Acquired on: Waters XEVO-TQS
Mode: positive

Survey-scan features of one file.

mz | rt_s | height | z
130.868 | 72 | 1.1e7 | -
131.188 | 72 | 1.0e7 | -
130.804 | 72 | 9.9e6 | -
131.124 | 72 | 9.0e6 | -
131.060 | 73 | 1.0e7 | -
130.932 | 73 | 9.4e6 | -
130.996 | 73 | 9.1e6 | -
130.740 | 73 | 8.6e6 | -
163.849 | 80 | 8.2e6 | -
149.824 | 90 | 9.7e6 | -
149.696 | 91 | 1.1e7 | -
149.952 | 91 | 9.6e6 | -
149.888 | 91 | 9.5e6 | -
150.080 | 91 | 9.1e6 | -
150.272 | 91 | 8.4e6 | -
149.760 | 91 | 8.0e6 | -
150.144 | 92 | 9.8e6 | -
150.400 | 92 | 8.6e6 | -
150.208 | 92 | 8.3e6 | -
163.849 | 109 | 1.3e7 | -
181.075 | 109 | 1.3e7 | -
164.105 | 109 | 1.3e7 | -
181.203 | 109 | 1.2e7 | -
180.691 | 109 | 1.2e7 | -
163.913 | 109 | 1.2e7 | -
163.593 | 109 | 1.2e7 | -
157.893 | 109 | 1.1e7 | -
158.021 | 109 | 1.1e7 | -
181.267 | 109 | 1.1e7 | -
180.563 | 109 | 1.0e7 | -
157.765 | 109 | 1.0e7 | -
158.854 | 109 | 1.0e7 | -
157.637 | 109 | 1.0e7 | -
141.883 | 109 | 1.0e7 | -
157.829 | 109 | 1.0e7 | -
157.957 | 109 | 1.0e7 | -
166.090 | 109 | 1.0e7 | -
157.701 | 109 | 9.9e6 | -
204.769 | 109 | 9.9e6 | -
181.331 | 109 | 9.8e6 | -
166.026 | 109 | 9.3e6 | -
157.573 | 109 | 8.9e6 | -
141.819 | 109 | 8.8e6 | -
141.627 | 109 | 8.5e6 | -
166.218 | 109 | 8.4e6 | -
205.217 | 109 | 8.3e6 | -
204.641 | 109 | 8.3e6 | -
180.499 | 109 | 8.3e6 | -
206.946 | 109 | 8.1e6 | -
204.705 | 109 | 8.1e6 | -
181.011 | 110 | 1.5e7 | -
180.755 | 110 | 1.5e7 | -
180.947 | 110 | 1.4e7 | -
163.721 | 110 | 1.4e7 | -
180.819 | 110 | 1.3e7 | -
180.883 | 110 | 1.3e7 | -
164.169 | 110 | 1.3e7 | -
163.657 | 110 | 1.3e7 | -
181.139 | 110 | 1.3e7 | -
180.627 | 110 | 1.2e7 | -
163.977 | 110 | 1.2e7 | -
163.785 | 110 | 1.2e7 | -
163.528 | 110 | 1.1e7 | -
164.233 | 110 | 1.1e7 | -
164.041 | 110 | 1.1e7 | -
205.089 | 110 | 1.0e7 | -
141.755 | 110 | 1.0e7 | -
204.833 | 110 | 1.0e7 | -
205.025 | 110 | 9.9e6 | -
145.021 | 110 | 9.7e6 | -
144.957 | 110 | 9.5e6 | -
204.897 | 110 | 9.5e6 | -
144.765 | 110 | 9.3e6 | -
144.893 | 110 | 9.3e6 | -
145.213 | 110 | 9.1e6 | -
165.834 | 110 | 9.1e6 | -
205.153 | 110 | 8.8e6 | -
145.149 | 110 | 8.7e6 | -
144.829 | 110 | 8.6e6 | -
204.961 | 110 | 8.6e6 | -
145.085 | 110 | 8.6e6 | -
182.740 | 110 | 8.5e6 | -
141.947 | 110 | 8.5e6 | -
165.706 | 110 | 8.4e6 | -
141.563 | 110 | 8.2e6 | -
139.385 | 110 | 8.2e6 | -
144.701 | 110 | 8.2e6 | -
144.637 | 110 | 8.1e6 | -
145.277 | 110 | 8.1e6 | -
165.898 | 110 | 8.0e6 | -
182.996 | 110 | 8.0e6 | -
163.464 | 110 | 8.0e6 | -
149.055 | 116 | 7.9e6 | -
148.671 | 117 | 8.4e6 | -
149.184 | 117 | 8.2e6 | -
268.228 | 270 | 9.2e7 | -
268.612 | 270 | 2.0e7 | -
135.927 | 270 | 1.9e7 | -
135.991 | 270 | 1.9e7 | -
269.061 | 270 | 1.6e7 | -
268.869 | 270 | 1.5e7 | -
268.933 | 270 | 1.4e7 | -
269.253 | 270 | 1.3e7 | -
135.543 | 270 | 1.3e7 | -
269.381 | 270 | 1.3e7 | -
269.317 | 270 | 1.1e7 | -
267.972 | 271 | 9.2e7 | -
268.036 | 271 | 9.0e7 | -
268.164 | 271 | 9.0e7 | -
267.908 | 271 | 8.9e7 | -
268.100 | 271 | 8.5e7 | -
267.780 | 271 | 8.4e7 | -
268.292 | 271 | 8.4e7 | -
267.844 | 271 | 8.1e7 | -
267.716 | 271 | 7.0e7 | -
268.356 | 271 | 6.8e7 | -
267.652 | 271 | 6.1e7 | -
268.420 | 271 | 5.8e7 | -
267.588 | 271 | 5.3e7 | -
268.484 | 271 | 4.2e7 | -
268.548 | 271 | 2.7e7 | -
136.119 | 271 | 1.7e7 | -
135.863 | 271 | 1.7e7 | -
136.055 | 271 | 1.7e7 | -
135.671 | 271 | 1.7e7 | -
267.524 | 271 | 1.7e7 | -
135.735 | 271 | 1.6e7 | -
136.183 | 271 | 1.6e7 | -
135.799 | 271 | 1.6e7 | -
268.676 | 271 | 1.6e7 | -
135.607 | 271 | 1.5e7 | -
136.247 | 271 | 1.4e7 | -
136.311 | 271 | 1.4e7 | -
268.741 | 271 | 1.3e7 | -
268.997 | 271 | 1.3e7 | -
269.189 | 271 | 1.2e7 | -
269.125 | 271 | 1.2e7 | -
136.375 | 271 | 1.1e7 | -
268.805 | 271 | 9.0e6 | -
269.445 | 271 | 9.0e6 | -
143.164 | 277 | 8.4e6 | -
135.799 | 282 | 3.2e7 | -
135.863 | 282 | 3.1e7 | -
135.991 | 282 | 3.1e7 | -
135.735 | 282 | 3.0e7 | -
136.055 | 282 | 2.9e7 | -
135.927 | 282 | 2.7e7 | -
136.119 | 282 | 2.6e7 | -
135.671 | 282 | 2.6e7 | -
136.183 | 282 | 2.6e7 | -
136.247 | 282 | 2.4e7 | -
135.607 | 282 | 2.2e7 | -
136.311 | 282 | 2.0e7 | -
135.543 | 282 | 2.0e7 | -
136.375 | 282 | 1.5e7 | -
136.439 | 282 | 1.0e7 | -
135.479 | 282 | 9.3e6 | -
239.221 | 307 | 1.5e7 | -
239.349 | 307 | 1.5e7 | -
239.093 | 307 | 1.4e7 | -
239.157 | 307 | 1.3e7 | -
238.964 | 308 | 1.4e7 | -
238.836 | 308 | 1.4e7 | -
238.772 | 308 | 1.3e7 | -
239.285 | 308 | 1.2e7 | -
260.992 | 308 | 1.1e7 | -
261.249 | 308 | 1.0e7 | -
261.120 | 308 | 9.7e6 | -
260.800 | 308 | 8.5e6 | -
261.056 | 309 | 1.0e7 | -
238.644 | 309 | 8.2e6 | -
238.900 | 310 | 1.2e7 | -
111.079 | 313 | 1.5e7 | -
239.028 | 313 | 1.4e7 | -
238.708 | 313 | 1.1e7 | -
239.413 | 314 | 1.1e7 | -
184.341 | 314 | 1.1e7 | -
260.928 | 314 | 9.5e6 | -
111.335 | 316 | 1.2e7 | -
111.271 | 317 | 1.4e7 | -
110.759 | 317 | 1.4e7 | -
110.567 | 318 | 8.7e6 | -
183.957 | 319 | 1.4e7 | -
184.021 | 319 | 1.2e7 | -
184.213 | 321 | 1.3e7 | -
110.695 | 321 | 1.2e7 | -
184.085 | 322 | 1.6e7 | -
183.893 | 322 | 1.3e7 | -
183.701 | 322 | 1.1e7 | -
110.823 | 323 | 1.4e7 | -
184.149 | 323 | 1.4e7 | -
200.158 | 323 | 8.2e6 | -
111.143 | 324 | 1.5e7 | -
110.631 | 324 | 1.1e7 | -
183.765 | 324 | 1.1e7 | -
110.951 | 325 | 1.5e7 | -
183.829 | 325 | 1.2e7 | -
184.405 | 325 | 1.1e7 | -
111.207 | 326 | 1.7e7 | -
111.015 | 326 | 1.4e7 | -
